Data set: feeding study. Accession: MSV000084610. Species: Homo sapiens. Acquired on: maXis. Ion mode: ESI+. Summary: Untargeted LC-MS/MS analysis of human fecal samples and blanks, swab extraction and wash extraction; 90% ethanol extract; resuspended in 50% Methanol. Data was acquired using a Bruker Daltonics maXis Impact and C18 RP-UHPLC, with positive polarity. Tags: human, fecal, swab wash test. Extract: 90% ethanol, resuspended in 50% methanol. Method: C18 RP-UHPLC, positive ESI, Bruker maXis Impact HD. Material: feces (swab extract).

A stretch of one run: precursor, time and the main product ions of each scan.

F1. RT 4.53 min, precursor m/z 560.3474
(560.3467,1.00)
(133.0949,0.24)
(89.0662,0.14)
(177.1242,0.10)
(102.0747,0.06)
(124.0892,0.05)
(557.3383,0.05)
(144.0866,0.03)
(557.8388,0.03)
(155.1091,0.02)

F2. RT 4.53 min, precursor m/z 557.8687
(133.0951,1.00)
(89.0661,0.71)
(177.1243,0.37)
(102.0749,0.23)
(124.0893,0.23)
(80.0605,0.10)
(155.1098,0.10)
(146.1036,0.08)
(221.1536,0.08)
(87.0505,0.08)

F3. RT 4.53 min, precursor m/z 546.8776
(133.0949,1.00)
(89.0662,0.74)
(177.1242,0.44)
(221.1532,0.14)
(144.0865,0.14)
(102.0748,0.13)
(124.0888,0.10)
(103.0465,0.09)
(166.1013,0.09)
(87.0510,0.08)

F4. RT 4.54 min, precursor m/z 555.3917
(133.0950,1.00)
(89.0661,0.81)
(177.1239,0.33)
(102.0750,0.25)
(124.0891,0.24)
(80.0606,0.12)
(87.0500,0.11)
(144.0868,0.11)
(73.0340,0.09)
(221.1522,0.07)

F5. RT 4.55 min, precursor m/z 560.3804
(133.0957,1.00)
(89.0667,0.86)
(102.0752,0.33)
(177.1248,0.32)
(124.0895,0.26)
(73.0344,0.17)
(80.0607,0.16)
(87.0507,0.14)
(155.1102,0.09)
(146.1044,0.08)

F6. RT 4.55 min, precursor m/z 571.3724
(133.0957,1.00)
(89.0667,0.75)
(177.1247,0.55)
(144.0871,0.27)
(221.1545,0.13)
(166.1019,0.12)
(124.0895,0.10)
(102.0754,0.10)
(134.0992,0.08)
(87.0510,0.08)

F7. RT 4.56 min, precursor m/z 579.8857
(133.0957,1.00)
(89.0666,0.59)
(177.1249,0.52)
(144.0871,0.35)
(166.1018,0.20)
(221.1539,0.12)
(124.0899,0.11)
(188.1168,0.11)
(102.0753,0.07)
(155.1105,0.07)

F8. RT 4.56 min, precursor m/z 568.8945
(133.0957,1.00)
(89.0666,0.69)
(177.1249,0.47)
(144.0877,0.17)
(102.0751,0.13)
(124.0897,0.11)
(567.3401,0.11)
(221.1534,0.10)
(166.1014,0.09)
(87.0506,0.08)

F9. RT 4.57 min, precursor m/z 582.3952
(133.0959,1.00)
(89.0668,0.71)
(177.1254,0.34)
(102.0755,0.26)
(124.0899,0.25)
(87.0512,0.11)
(80.0611,0.11)
(155.1107,0.11)
(146.1046,0.09)
(73.0345,0.09)

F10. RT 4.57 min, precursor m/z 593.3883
(133.0959,1.00)
(343.1910,0.94)
(89.0669,0.64)
(177.1254,0.54)
(144.0876,0.28)
(344.1941,0.20)
(591.3605,0.17)
(221.1545,0.14)
(166.1023,0.13)
(466.2687,0.10)

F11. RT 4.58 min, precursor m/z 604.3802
(604.3802,1.00)
(133.0959,0.06)
(601.3706,0.05)
(177.1253,0.04)
(89.0668,0.04)
(144.0876,0.03)
(601.8734,0.03)
(166.1026,0.02)
(221.1548,0.01)
(602.3743,0.01)

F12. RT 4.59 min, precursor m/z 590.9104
(343.1911,1.00)
(133.0958,0.37)
(89.0667,0.24)
(344.1945,0.22)
(177.1251,0.18)
(466.2679,0.09)
(144.0875,0.08)
(467.2751,0.08)
(221.1547,0.05)
(166.1022,0.04)

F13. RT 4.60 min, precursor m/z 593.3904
(343.1925,1.00)
(344.1956,0.22)
(591.3632,0.14)
(133.0965,0.13)
(89.0671,0.09)
(466.2694,0.09)
(467.2767,0.07)
(177.1261,0.06)
(144.0882,0.03)
(345.1994,0.03)

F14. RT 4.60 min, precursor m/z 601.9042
(133.0964,1.00)
(89.0672,0.67)
(177.1260,0.38)
(102.0758,0.25)
(124.0907,0.22)
(87.0514,0.10)
(155.1112,0.10)
(146.1053,0.09)
(80.0614,0.09)
(144.0880,0.08)

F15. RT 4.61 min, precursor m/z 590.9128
(343.1923,1.00)
(344.1964,0.24)
(466.2698,0.08)
(467.2762,0.07)
(345.1992,0.03)
(133.0965,0.03)
(468.2822,0.03)
(89.0670,0.02)
(177.1262,0.02)
(469.2903,0.01)

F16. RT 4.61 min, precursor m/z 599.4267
(133.0964,1.00)
(89.0672,0.69)
(177.1261,0.44)
(124.0902,0.21)
(102.0757,0.18)
(144.0884,0.13)
(87.0511,0.10)
(80.0612,0.10)
(73.0341,0.09)
(221.1548,0.08)

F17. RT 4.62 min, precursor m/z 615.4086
(133.0971,1.00)
(89.0676,0.69)
(177.1268,0.48)
(144.0889,0.27)
(221.1566,0.14)
(166.1037,0.14)
(102.0763,0.11)
(87.0515,0.10)
(124.0911,0.08)
(134.1005,0.07)

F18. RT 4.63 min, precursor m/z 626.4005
(626.4005,1.00)
(133.0970,0.10)
(89.0677,0.06)
(177.1268,0.05)
(623.3909,0.04)
(144.0890,0.04)
(166.1040,0.03)
(623.8940,0.03)
(221.1564,0.02)
(188.1190,0.01)

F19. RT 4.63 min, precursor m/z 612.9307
(133.0970,1.00)
(89.0675,0.66)
(177.1267,0.50)
(144.0889,0.22)
(221.1571,0.15)
(102.0762,0.12)
(611.3809,0.12)
(166.1042,0.12)
(124.0910,0.10)
(365.1768,0.09)

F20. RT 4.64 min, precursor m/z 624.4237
(133.0971,1.00)
(89.0675,0.61)
(622.0803,0.58)
(177.1267,0.35)
(102.0764,0.22)
(124.0912,0.20)
(155.1118,0.13)
(146.1062,0.10)
(87.0516,0.09)
(80.0619,0.09)

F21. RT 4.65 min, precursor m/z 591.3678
(343.1949,1.00)
(344.1992,0.31)
(591.3677,0.18)
(466.2738,0.07)
(467.2800,0.07)
(345.2027,0.04)
(468.2867,0.03)
(469.2945,0.02)

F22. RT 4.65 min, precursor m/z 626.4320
(133.0973,1.00)
(89.0678,0.67)
(177.1273,0.38)
(102.0764,0.27)
(124.0912,0.25)
(155.1124,0.14)
(87.0521,0.12)
(146.1063,0.10)
(80.0619,0.10)
(73.0353,0.08)

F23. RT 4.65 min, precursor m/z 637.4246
(133.0973,1.00)
(89.0677,0.62)
(177.1275,0.51)
(144.0894,0.27)
(166.1042,0.16)
(221.1575,0.14)
(102.0766,0.09)
(124.0915,0.08)
(87.0518,0.08)
(134.1006,0.07)

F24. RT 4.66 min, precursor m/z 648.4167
(648.4169,1.00)
(133.0972,0.11)
(177.1273,0.06)
(89.0678,0.06)
(144.0892,0.04)
(645.4094,0.04)
(645.9105,0.03)
(166.1048,0.03)
(221.1570,0.02)
(188.1188,0.01)

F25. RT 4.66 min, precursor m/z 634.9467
(133.0973,1.00)
(89.0678,0.65)
(177.1275,0.48)
(144.0898,0.20)
(221.1579,0.14)
(166.1047,0.11)
(633.3899,0.11)
(124.0914,0.10)
(102.0767,0.10)
(87.0524,0.08)

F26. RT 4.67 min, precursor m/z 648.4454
(133.0974,1.00)
(89.0678,0.64)
(177.1273,0.41)
(102.0766,0.24)
(124.0915,0.24)
(155.1120,0.13)
(87.0520,0.11)
(80.0620,0.10)
(146.1062,0.10)
(221.1571,0.08)

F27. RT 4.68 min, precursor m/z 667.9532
(133.0975,1.00)
(177.1274,0.62)
(89.0677,0.54)
(144.0893,0.43)
(166.1044,0.30)
(221.1570,0.19)
(188.1189,0.17)
(210.1345,0.09)
(87.0518,0.07)
(134.1009,0.07)

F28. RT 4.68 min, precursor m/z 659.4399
(133.0974,1.00)
(89.0678,0.59)
(177.1274,0.51)
(144.0892,0.25)
(166.1042,0.18)
(221.1573,0.16)
(102.0767,0.11)
(124.0915,0.09)
(134.1010,0.08)
(87.0521,0.08)

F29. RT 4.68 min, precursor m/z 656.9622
(133.0972,1.00)
(89.0678,0.67)
(177.1275,0.54)
(144.0892,0.26)
(221.1573,0.18)
(655.4073,0.17)
(166.1044,0.15)
(124.0914,0.10)
(102.0768,0.09)
(155.1127,0.07)

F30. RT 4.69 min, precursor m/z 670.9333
(670.9337,1.00)
(133.0975,0.14)
(89.0677,0.08)
(177.1274,0.08)
(144.0894,0.07)
(166.1047,0.05)
(667.4227,0.04)
(667.9258,0.04)
(188.1190,0.03)
(221.1575,0.02)

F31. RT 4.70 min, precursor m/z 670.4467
(133.0969,1.00)
(89.0674,0.57)
(177.1266,0.41)
(124.0911,0.18)
(102.0762,0.17)
(144.0889,0.12)
(155.1117,0.11)
(667.4202,0.10)
(221.1566,0.09)
(87.0519,0.09)

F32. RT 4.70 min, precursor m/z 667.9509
(133.0970,1.00)
(89.0674,0.60)
(177.1265,0.41)
(124.0908,0.23)
(102.0764,0.21)
(155.1116,0.11)
(87.0516,0.10)
(146.1057,0.09)
(80.0616,0.09)
(221.1565,0.09)

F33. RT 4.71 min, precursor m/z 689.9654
(133.0970,1.00)
(177.1269,0.62)
(89.0674,0.50)
(144.0889,0.42)
(166.1037,0.31)
(221.1562,0.20)
(188.1189,0.19)
(210.1337,0.09)
(134.1005,0.07)
(265.1871,0.06)

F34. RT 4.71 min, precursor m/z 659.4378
(133.0970,1.00)
(89.0675,0.61)
(177.1268,0.58)
(144.0891,0.29)
(221.1561,0.15)
(166.1034,0.14)
(656.4067,0.10)
(87.0517,0.09)
(134.1007,0.09)
(102.0763,0.09)

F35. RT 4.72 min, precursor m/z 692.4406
(692.4373,1.00)
(133.0956,0.21)
(89.0666,0.12)
(177.1250,0.11)
(144.0873,0.06)
(689.4286,0.04)
(166.1023,0.04)
(221.1546,0.03)
(124.0896,0.03)
(102.0748,0.03)

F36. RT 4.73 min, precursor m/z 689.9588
(133.0956,1.00)
(89.0665,0.54)
(177.1251,0.44)
(124.0892,0.18)
(102.0753,0.17)
(144.0873,0.13)
(155.1104,0.12)
(221.1547,0.11)
(146.1043,0.09)
(87.0509,0.09)

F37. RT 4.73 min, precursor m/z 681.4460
(133.0956,1.00)
(89.0665,0.62)
(177.1245,0.54)
(144.0874,0.25)
(166.1010,0.18)
(221.1540,0.17)
(102.0751,0.15)
(87.0506,0.11)
(124.0904,0.10)
(155.1105,0.09)

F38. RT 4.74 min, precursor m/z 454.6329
(89.0661,1.00)
(133.0955,0.89)
(177.1251,0.49)
(102.0755,0.24)
(73.0348,0.24)
(80.0603,0.18)
(124.0886,0.17)
(87.0505,0.17)
(144.0873,0.15)
(393.2351,0.14)

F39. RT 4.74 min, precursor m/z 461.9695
(89.0665,1.00)
(133.0955,1.00)
(73.0345,0.36)
(102.0751,0.32)
(177.1247,0.30)
(124.0897,0.23)
(80.0607,0.20)
(87.0508,0.18)
(146.1042,0.08)
(134.0985,0.07)

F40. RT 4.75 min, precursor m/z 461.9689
(89.0642,1.00)
(133.0920,0.83)
(73.0324,0.43)
(102.0724,0.27)
(177.1201,0.24)
(80.0587,0.22)
(124.0865,0.19)
(87.0484,0.17)
(146.1005,0.06)
(134.0959,0.05)

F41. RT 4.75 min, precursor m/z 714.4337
(714.4333,1.00)
(133.0921,0.25)
(89.0642,0.13)
(177.1203,0.13)
(144.0837,0.06)
(166.0977,0.05)
(711.4241,0.04)
(124.0861,0.03)
(221.1481,0.03)
(102.0725,0.03)

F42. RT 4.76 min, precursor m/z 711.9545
(133.0921,1.00)
(89.0643,0.50)
(177.1202,0.44)
(124.0865,0.18)
(144.0836,0.15)
(102.0724,0.14)
(155.1060,0.12)
(221.1480,0.11)
(146.1006,0.10)
(166.0977,0.09)

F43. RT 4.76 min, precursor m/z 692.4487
(133.0922,1.00)
(89.0642,0.54)
(177.1202,0.38)
(102.0725,0.22)
(124.0861,0.19)
(87.0485,0.12)
(146.1004,0.11)
(155.1065,0.10)
(144.0842,0.10)
(80.0586,0.09)

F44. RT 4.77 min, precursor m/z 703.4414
(133.0921,1.00)
(89.0642,0.56)
(177.1201,0.53)
(144.0838,0.25)
(166.0977,0.18)
(124.0858,0.13)
(221.1474,0.13)
(701.4197,0.13)
(102.0724,0.13)
(700.4091,0.12)

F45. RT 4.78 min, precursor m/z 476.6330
(89.0620,1.00)
(133.0887,0.94)
(73.0305,0.42)
(102.0701,0.38)
(177.1155,0.28)
(80.0569,0.21)
(124.0833,0.21)
(87.0462,0.16)
(146.0972,0.06)
(90.0652,0.06)

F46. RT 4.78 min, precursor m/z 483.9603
(133.0889,1.00)
(89.0618,0.94)
(177.1159,0.45)
(102.0697,0.26)
(124.0836,0.22)
(73.0308,0.19)
(80.0565,0.14)
(87.0460,0.13)
(144.0800,0.12)
(437.2453,0.12)

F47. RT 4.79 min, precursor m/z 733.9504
(133.0888,1.00)
(89.0620,0.53)
(177.1155,0.46)
(124.0832,0.20)
(102.0702,0.17)
(144.0799,0.12)
(155.1025,0.11)
(221.1430,0.11)
(166.0933,0.09)
(146.0967,0.09)

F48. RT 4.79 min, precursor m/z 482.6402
(133.0888,1.00)
(89.0619,0.79)
(177.1158,0.44)
(102.0698,0.29)
(73.0308,0.24)
(124.0834,0.22)
(144.0802,0.15)
(437.2440,0.12)
(146.0961,0.11)
(87.0455,0.10)

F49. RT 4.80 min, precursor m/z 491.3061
(89.0614,1.00)
(133.0881,0.88)
(73.0301,0.37)
(102.0694,0.33)
(177.1147,0.27)
(124.0823,0.23)
(80.0562,0.19)
(87.0457,0.17)
(146.0957,0.08)
(134.0910,0.05)

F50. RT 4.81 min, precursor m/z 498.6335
(133.0880,1.00)
(89.0614,0.98)
(177.1146,0.50)
(102.0695,0.31)
(124.0825,0.28)
(73.0302,0.20)
(144.0788,0.15)
(80.0563,0.15)
(87.0457,0.14)
(221.1409,0.12)

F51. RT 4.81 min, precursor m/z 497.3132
(133.0879,1.00)
(89.0614,0.81)
(177.1145,0.48)
(102.0694,0.26)
(124.0826,0.25)
(73.0306,0.18)
(80.0565,0.14)
(144.0789,0.13)
(87.0457,0.11)
(481.2690,0.10)

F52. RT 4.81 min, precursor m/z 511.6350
(133.0880,1.00)
(89.0616,0.72)
(177.1150,0.48)
(102.0693,0.25)
(124.0824,0.25)
(144.0788,0.18)
(73.0302,0.14)
(146.0960,0.12)
(221.1413,0.11)
(80.0564,0.11)

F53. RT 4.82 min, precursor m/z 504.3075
(133.0879,1.00)
(89.0614,0.81)
(102.0692,0.33)
(177.1147,0.33)
(73.0302,0.27)
(124.0827,0.26)
(80.0562,0.17)
(87.0458,0.14)
(146.0958,0.07)
(155.1010,0.07)

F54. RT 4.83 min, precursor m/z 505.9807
(89.0613,1.00)
(133.0877,0.98)
(102.0692,0.39)
(177.1145,0.32)
(73.0300,0.32)
(124.0825,0.29)
(80.0562,0.21)
(87.0457,0.17)
(146.0955,0.08)
(155.1011,0.07)

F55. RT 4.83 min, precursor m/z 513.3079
(133.0878,1.00)
(89.0614,0.78)
(177.1146,0.48)
(102.0693,0.28)
(124.0825,0.25)
(73.0300,0.16)
(144.0786,0.14)
(80.0563,0.13)
(146.0956,0.11)
(221.1411,0.11)

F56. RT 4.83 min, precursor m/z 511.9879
(133.0878,1.00)
(89.0613,0.79)
(177.1144,0.41)
(102.0691,0.26)
(124.0827,0.25)
(73.0300,0.18)
(144.0789,0.14)
(80.0559,0.13)
(221.1408,0.11)
(87.0455,0.11)

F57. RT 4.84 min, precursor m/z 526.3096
(133.0877,1.00)
(89.0614,0.71)
(177.1146,0.47)
(124.0826,0.25)
(102.0692,0.20)
(144.0787,0.19)
(146.0960,0.12)
(73.0302,0.12)
(221.1411,0.12)
(80.0563,0.10)

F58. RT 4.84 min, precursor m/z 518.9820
(133.0878,1.00)
(89.0613,0.79)
(177.1145,0.34)
(102.0693,0.32)
(124.0823,0.27)
(73.0301,0.25)
(80.0561,0.17)
(87.0457,0.13)
(146.0958,0.09)
(155.1011,0.07)

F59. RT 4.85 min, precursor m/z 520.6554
(133.0876,1.00)
(89.0612,0.96)
(102.0690,0.36)
(177.1142,0.34)
(124.0822,0.30)
(73.0302,0.29)
(80.0560,0.20)
(87.0456,0.16)
(146.0951,0.09)
(134.0912,0.07)

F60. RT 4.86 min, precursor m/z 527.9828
(133.0876,1.00)
(89.0612,0.82)
(177.1141,0.48)
(102.0690,0.29)
(124.0820,0.28)
(73.0300,0.15)
(144.0786,0.14)
(87.0456,0.11)
(80.0559,0.11)
(146.0956,0.11)

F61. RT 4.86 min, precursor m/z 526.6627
(133.0875,1.00)
(89.0612,0.87)
(177.1142,0.46)
(102.0692,0.30)
(124.0822,0.28)
(73.0299,0.16)
(144.0785,0.16)
(80.0561,0.15)
(146.0954,0.14)
(221.1402,0.12)

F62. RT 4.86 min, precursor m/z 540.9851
(133.0876,1.00)
(89.0611,0.67)
(177.1141,0.51)
(124.0822,0.23)
(102.0690,0.22)
(144.0785,0.20)
(146.0955,0.12)
(221.1406,0.12)
(73.0300,0.12)
(166.0919,0.11)

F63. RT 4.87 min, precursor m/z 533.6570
(133.0875,1.00)
(89.0612,0.80)
(177.1142,0.37)
(102.0690,0.31)
(124.0822,0.29)
(73.0300,0.22)
(80.0559,0.16)
(87.0455,0.14)
(146.0953,0.10)
(155.1009,0.09)

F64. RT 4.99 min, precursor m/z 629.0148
(133.0825,1.00)
(89.0578,0.56)
(177.1074,0.56)
(144.0730,0.25)
(124.0775,0.20)
(102.0653,0.19)
(166.0858,0.17)
(221.1324,0.16)
(146.0900,0.12)
(188.0983,0.10)

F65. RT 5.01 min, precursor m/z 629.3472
(133.0781,1.00)
(89.0549,0.69)
(177.1016,0.49)
(124.0733,0.23)
(102.0617,0.22)
(144.0683,0.19)
(146.0850,0.13)
(87.0395,0.12)
(166.0799,0.12)
(221.1248,0.11)

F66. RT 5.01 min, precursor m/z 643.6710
(133.0781,1.00)
(89.0549,0.58)
(177.1016,0.58)
(144.0683,0.27)
(124.0734,0.20)
(166.0802,0.19)
(102.0618,0.17)
(221.1252,0.15)
(146.0851,0.13)
(188.0918,0.11)

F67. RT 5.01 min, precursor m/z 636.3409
(133.0782,1.00)
(89.0549,0.61)
(177.1017,0.43)
(124.0734,0.30)
(102.0618,0.28)
(155.0899,0.12)
(146.0849,0.12)
(87.0394,0.12)
(80.0503,0.12)
(73.0247,0.11)

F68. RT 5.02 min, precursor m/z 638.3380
(133.0781,1.00)
(89.0549,0.63)
(177.1017,0.40)
(102.0619,0.30)
(124.0734,0.28)
(87.0394,0.13)
(146.0851,0.12)
(80.0504,0.12)
(73.0248,0.11)
(155.0898,0.11)

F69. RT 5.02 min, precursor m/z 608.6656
(180.0910,1.00)
(133.0784,0.87)
(89.0548,0.59)
(303.1525,0.44)
(177.1020,0.40)
(102.0617,0.31)
(124.0730,0.29)
(484.2166,0.15)
(87.0393,0.14)
(73.0242,0.12)

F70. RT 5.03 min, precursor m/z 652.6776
(133.0762,1.00)
(89.0535,0.63)
(177.0990,0.42)
(124.0717,0.28)
(102.0603,0.27)
(146.0830,0.13)
(73.0237,0.12)
(87.0381,0.12)
(155.0876,0.11)
(80.0492,0.11)

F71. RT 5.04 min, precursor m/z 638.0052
(133.0761,1.00)
(89.0536,0.62)
(177.0991,0.38)
(102.0603,0.30)
(124.0715,0.27)
(87.0379,0.13)
(73.0238,0.12)
(146.0831,0.12)
(80.0491,0.12)
(155.0879,0.10)

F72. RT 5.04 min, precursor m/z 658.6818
(133.0762,1.00)
(89.0536,0.63)
(177.0991,0.54)
(144.0664,0.22)
(124.0714,0.22)
(102.0602,0.20)
(166.0778,0.16)
(221.1217,0.15)
(146.0829,0.13)
(87.0379,0.10)

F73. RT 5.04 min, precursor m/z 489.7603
(89.0535,1.00)
(133.0761,0.94)
(102.0603,0.40)
(73.0237,0.40)
(177.0989,0.32)
(124.0717,0.28)
(80.0491,0.22)
(87.0378,0.18)
(146.0829,0.10)
(155.0873,0.07)

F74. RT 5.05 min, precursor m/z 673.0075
(133.0762,1.00)
(177.0989,0.57)
(89.0535,0.53)
(144.0664,0.27)
(124.0716,0.22)
(166.0777,0.20)
(102.0603,0.17)
(221.1217,0.16)
(146.0830,0.13)
(188.0891,0.12)

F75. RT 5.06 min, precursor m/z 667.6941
(133.0774,1.00)
(89.0544,0.68)
(177.1006,0.42)
(124.0726,0.31)
(102.0613,0.30)
(87.0389,0.14)
(80.0499,0.13)
(146.0841,0.12)
(155.0891,0.12)
(73.0243,0.12)

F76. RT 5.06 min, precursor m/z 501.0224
(133.0774,1.00)
(89.0544,0.93)
(102.0612,0.40)
(73.0243,0.36)
(177.1004,0.32)
(124.0727,0.28)
(80.0500,0.21)
(87.0389,0.17)
(146.0843,0.08)
(90.0575,0.06)

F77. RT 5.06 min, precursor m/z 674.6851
(133.0774,1.00)
(89.0544,0.60)
(177.1006,0.50)
(124.0728,0.22)
(144.0675,0.22)
(102.0613,0.21)
(166.0789,0.18)
(221.1241,0.14)
(146.0841,0.13)
(87.0390,0.10)

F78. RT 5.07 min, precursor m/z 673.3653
(133.0774,1.00)
(89.0544,0.61)
(177.1007,0.55)
(124.0730,0.23)
(144.0681,0.21)
(102.0613,0.20)
(166.0790,0.17)
(221.1240,0.17)
(146.0838,0.12)
(155.0888,0.10)

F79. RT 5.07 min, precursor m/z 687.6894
(133.0773,1.00)
(177.1006,0.56)
(89.0544,0.55)
(144.0675,0.26)
(124.0727,0.20)
(102.0613,0.18)
(166.0793,0.18)
(221.1239,0.16)
(146.0844,0.14)
(188.0909,0.10)

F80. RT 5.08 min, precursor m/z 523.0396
(133.0790,1.00)
(89.0555,0.89)
(102.0625,0.36)
(177.1027,0.35)
(73.0253,0.32)
(124.0742,0.30)
(80.0509,0.17)
(87.0400,0.16)
(146.0859,0.11)
(134.0824,0.07)

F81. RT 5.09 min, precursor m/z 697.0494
(133.0789,1.00)
(89.0555,0.55)
(177.1027,0.45)
(124.0741,0.26)
(102.0625,0.24)
(146.0861,0.14)
(155.0909,0.13)
(87.0399,0.11)
(144.0692,0.11)
(221.1264,0.10)

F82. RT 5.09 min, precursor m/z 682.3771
(133.0789,1.00)
(89.0554,0.64)
(177.1025,0.43)
(102.0625,0.28)
(124.0742,0.28)
(146.0863,0.15)
(155.0909,0.14)
(87.0399,0.13)
(80.0505,0.12)
(73.0249,0.11)

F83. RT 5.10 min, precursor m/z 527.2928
(133.0790,1.00)
(89.0554,0.84)
(177.1029,0.44)
(102.0626,0.34)
(124.0742,0.30)
(73.0252,0.23)
(80.0507,0.16)
(146.0862,0.14)
(87.0400,0.14)
(144.0694,0.11)

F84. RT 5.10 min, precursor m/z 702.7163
(133.0790,1.00)
(89.0554,0.61)
(177.1029,0.59)
(144.0694,0.24)
(124.0742,0.23)
(166.0813,0.19)
(102.0626,0.18)
(221.1267,0.16)
(146.0864,0.12)
(188.0926,0.10)

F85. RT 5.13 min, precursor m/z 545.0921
(133.0885,1.00)
(89.0619,0.92)
(102.0698,0.42)
(177.1156,0.35)
(124.0831,0.34)
(73.0306,0.31)
(80.0566,0.18)
(87.0461,0.18)
(146.0964,0.12)
(134.0917,0.07)

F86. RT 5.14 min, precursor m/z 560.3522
(133.0885,1.00)
(89.0619,0.79)
(177.1155,0.46)
(102.0699,0.33)
(124.0834,0.31)
(73.0304,0.19)
(146.0965,0.16)
(80.0566,0.15)
(144.0796,0.14)
(87.0463,0.14)

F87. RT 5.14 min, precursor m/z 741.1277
(133.0885,1.00)
(89.0619,0.56)
(177.1154,0.48)
(124.0832,0.28)
(102.0698,0.26)
(146.0965,0.16)
(155.1019,0.14)
(87.0463,0.13)
(144.0797,0.12)
(221.1427,0.11)

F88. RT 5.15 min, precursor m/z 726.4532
(133.0886,1.00)
(89.0619,0.58)
(177.1155,0.44)
(102.0697,0.26)
(124.0832,0.25)
(146.0964,0.15)
(87.0462,0.14)
(144.0802,0.13)
(155.1024,0.11)
(221.1425,0.10)

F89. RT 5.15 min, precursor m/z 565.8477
(133.0885,1.00)
(89.0619,0.80)
(102.0699,0.37)
(177.1153,0.36)
(124.0831,0.34)
(73.0305,0.25)
(87.0461,0.17)
(80.0566,0.17)
(146.0964,0.13)
(155.1021,0.08)

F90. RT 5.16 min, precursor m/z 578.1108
(133.0885,1.00)
(89.0618,0.77)
(177.1155,0.38)
(102.0698,0.36)
(124.0831,0.33)
(73.0305,0.22)
(80.0566,0.16)
(87.0462,0.15)
(146.0966,0.14)
(155.1021,0.09)

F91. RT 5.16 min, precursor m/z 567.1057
(133.0886,1.00)
(89.0618,0.83)
(102.0698,0.39)
(177.1156,0.37)
(124.0829,0.34)
(73.0304,0.27)
(80.0565,0.17)
(87.0462,0.16)
(146.0964,0.13)
(155.1016,0.07)

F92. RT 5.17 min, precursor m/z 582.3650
(133.0885,1.00)
(89.0619,0.71)
(177.1156,0.45)
(102.0699,0.33)
(124.0832,0.32)
(73.0306,0.17)
(146.0966,0.17)
(87.0461,0.14)
(80.0566,0.14)
(144.0797,0.13)

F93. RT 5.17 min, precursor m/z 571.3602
(133.0885,1.00)
(89.0619,0.78)
(177.1155,0.45)
(102.0697,0.36)
(124.0831,0.33)
(73.0303,0.19)
(146.0967,0.16)
(87.0462,0.15)
(80.0565,0.14)
(144.0798,0.12)

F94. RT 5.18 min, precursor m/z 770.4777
(133.0885,1.00)
(89.0619,0.53)
(177.1154,0.48)
(124.0830,0.25)
(102.0699,0.23)
(146.0967,0.15)
(87.0461,0.14)
(155.1016,0.14)
(144.0799,0.12)
(221.1420,0.11)

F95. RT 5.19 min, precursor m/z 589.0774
(133.0791,1.00)
(89.0556,0.77)
(102.0625,0.37)
(177.1030,0.37)
(124.0743,0.34)
(73.0253,0.23)
(80.0509,0.18)
(87.0400,0.16)
(146.0864,0.14)
(155.0908,0.09)

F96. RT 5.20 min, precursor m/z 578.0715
(133.0791,1.00)
(89.0555,0.81)
(102.0625,0.36)
(177.1030,0.36)
(124.0744,0.33)
(73.0253,0.24)
(80.0511,0.20)
(146.0862,0.16)
(87.0397,0.16)
(155.0912,0.09)

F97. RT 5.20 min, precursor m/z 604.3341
(133.0791,1.00)
(89.0555,0.67)
(177.1030,0.45)
(102.0626,0.31)
(124.0743,0.31)
(146.0863,0.17)
(73.0252,0.15)
(80.0509,0.14)
(87.0401,0.14)
(144.0696,0.13)

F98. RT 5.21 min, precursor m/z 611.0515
(133.0709,1.00)
(89.0500,0.73)
(177.0920,0.39)
(102.0562,0.37)
(124.0667,0.34)
(73.0208,0.20)
(80.0460,0.16)
(87.0348,0.16)
(146.0771,0.15)
(155.0815,0.09)

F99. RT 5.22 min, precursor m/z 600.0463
(133.0709,1.00)
(89.0500,0.74)
(102.0563,0.40)
(177.0919,0.37)
(124.0667,0.35)
(73.0208,0.20)
(80.0460,0.18)
(87.0346,0.16)
(146.0770,0.15)
(155.0814,0.10)

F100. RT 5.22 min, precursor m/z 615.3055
(133.0710,1.00)
(89.0501,0.67)
(177.0918,0.45)
(124.0668,0.33)
(102.0563,0.33)
(146.0773,0.19)
(73.0208,0.14)
(87.0345,0.13)
(80.0459,0.13)
(144.0605,0.13)

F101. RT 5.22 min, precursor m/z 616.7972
(133.0709,1.00)
(89.0501,0.73)
(177.0921,0.42)
(102.0563,0.36)
(124.0666,0.34)
(73.0208,0.18)
(146.0772,0.17)
(80.0459,0.16)
(87.0346,0.14)
(221.1134,0.09)

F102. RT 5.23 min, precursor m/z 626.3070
(133.0709,1.00)
(89.0500,0.73)
(177.0921,0.46)
(124.0667,0.35)
(102.0562,0.31)
(146.0772,0.19)
(73.0209,0.15)
(87.0346,0.14)
(80.0460,0.14)
(144.0606,0.12)

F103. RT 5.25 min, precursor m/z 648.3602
(133.0794,1.00)
(89.0557,0.65)
(177.1032,0.47)
(124.0745,0.33)
(102.0628,0.30)
(146.0866,0.18)
(73.0255,0.14)
(87.0401,0.14)
(144.0698,0.12)
(80.0510,0.11)

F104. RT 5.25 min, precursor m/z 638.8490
(133.0793,1.00)
(89.0557,0.75)
(177.1033,0.42)
(124.0745,0.37)
(102.0629,0.34)
(73.0254,0.17)
(87.0401,0.16)
(146.0865,0.16)
(80.0510,0.16)
(155.0915,0.09)

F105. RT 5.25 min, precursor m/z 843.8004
(133.0792,1.00)
(89.0556,0.50)
(177.1033,0.47)
(124.0746,0.28)
(102.0625,0.22)
(155.0912,0.15)
(146.0864,0.15)
(87.0402,0.13)
(221.1269,0.10)
(131.0635,0.08)

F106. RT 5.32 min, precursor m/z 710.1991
(133.0894,1.00)
(89.0624,0.62)
(177.1167,0.40)
(124.0839,0.36)
(102.0704,0.35)
(146.0975,0.17)
(87.0468,0.15)
(73.0310,0.14)
(155.1029,0.14)
(80.0571,0.13)

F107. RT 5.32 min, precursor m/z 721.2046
(133.0894,1.00)
(89.0625,0.55)
(177.1167,0.42)
(124.0840,0.36)
(102.0705,0.30)
(146.0976,0.19)
(155.1030,0.14)
(87.0468,0.13)
(73.0310,0.12)
(80.0571,0.11)

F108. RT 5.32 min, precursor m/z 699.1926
(133.0894,1.00)
(89.0624,0.60)
(124.0838,0.41)
(177.1168,0.39)
(102.0705,0.34)
(146.0974,0.19)
(73.0309,0.15)
(87.0465,0.15)
(80.0569,0.14)
(155.1030,0.13)

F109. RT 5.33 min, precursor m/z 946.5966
(133.0893,1.00)
(177.1165,0.52)
(89.0624,0.46)
(124.0841,0.27)
(102.0704,0.21)
(146.0976,0.18)
(155.1030,0.15)
(221.1441,0.14)
(87.0469,0.13)
(175.1010,0.10)

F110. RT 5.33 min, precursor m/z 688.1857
(133.0895,1.00)
(89.0624,0.66)
(177.1165,0.40)
(124.0840,0.37)
(102.0704,0.33)
(146.0978,0.16)
(73.0307,0.15)
(80.0572,0.14)
(87.0468,0.14)
(155.1031,0.13)

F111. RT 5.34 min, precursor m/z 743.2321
(133.0917,1.00)
(89.0640,0.59)
(177.1198,0.41)
(124.0862,0.36)
(102.0722,0.32)
(146.1000,0.20)
(87.0483,0.15)
(155.1058,0.14)
(73.0322,0.13)
(80.0585,0.12)

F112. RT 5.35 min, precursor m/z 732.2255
(133.0918,1.00)
(89.0640,0.58)
(177.1198,0.40)
(124.0861,0.36)
(102.0722,0.35)
(146.1001,0.20)
(87.0484,0.15)
(155.1058,0.14)
(73.0322,0.13)
(80.0585,0.12)

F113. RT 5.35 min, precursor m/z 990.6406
(133.0917,1.00)
(177.1196,0.52)
(89.0640,0.45)
(124.0861,0.22)
(146.0999,0.18)
(102.0722,0.16)
(221.1476,0.15)
(87.0482,0.13)
(155.1058,0.13)
(131.0760,0.09)

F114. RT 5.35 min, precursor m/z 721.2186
(133.0916,1.00)
(89.0640,0.57)
(177.1197,0.39)
(124.0862,0.38)
(102.0722,0.31)
(146.1001,0.19)
(87.0482,0.16)
(155.1055,0.13)
(80.0584,0.12)
(73.0321,0.11)

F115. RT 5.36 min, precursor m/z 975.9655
(133.0915,1.00)
(177.1195,0.50)
(89.0640,0.45)
(124.0860,0.26)
(102.0720,0.19)
(146.0998,0.18)
(155.1052,0.15)
(221.1482,0.14)
(87.0481,0.13)
(131.0760,0.11)

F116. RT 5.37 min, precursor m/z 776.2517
(133.0914,1.00)
(89.0638,0.55)
(177.1194,0.43)
(124.0858,0.36)
(102.0720,0.30)
(146.0997,0.20)
(87.0480,0.15)
(155.1055,0.15)
(73.0320,0.11)
(80.0582,0.10)

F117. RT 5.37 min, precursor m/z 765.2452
(133.0914,1.00)
(89.0638,0.57)
(177.1194,0.43)
(124.0858,0.38)
(102.0720,0.32)
(146.0998,0.20)
(155.1053,0.15)
(87.0480,0.14)
(80.0582,0.12)
(73.0319,0.10)

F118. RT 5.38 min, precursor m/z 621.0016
(133.0914,1.00)
(89.0637,0.70)
(102.0720,0.42)
(124.0858,0.40)
(177.1194,0.35)
(73.0321,0.21)
(146.0997,0.18)
(80.0583,0.18)
(87.0480,0.17)
(155.1052,0.11)
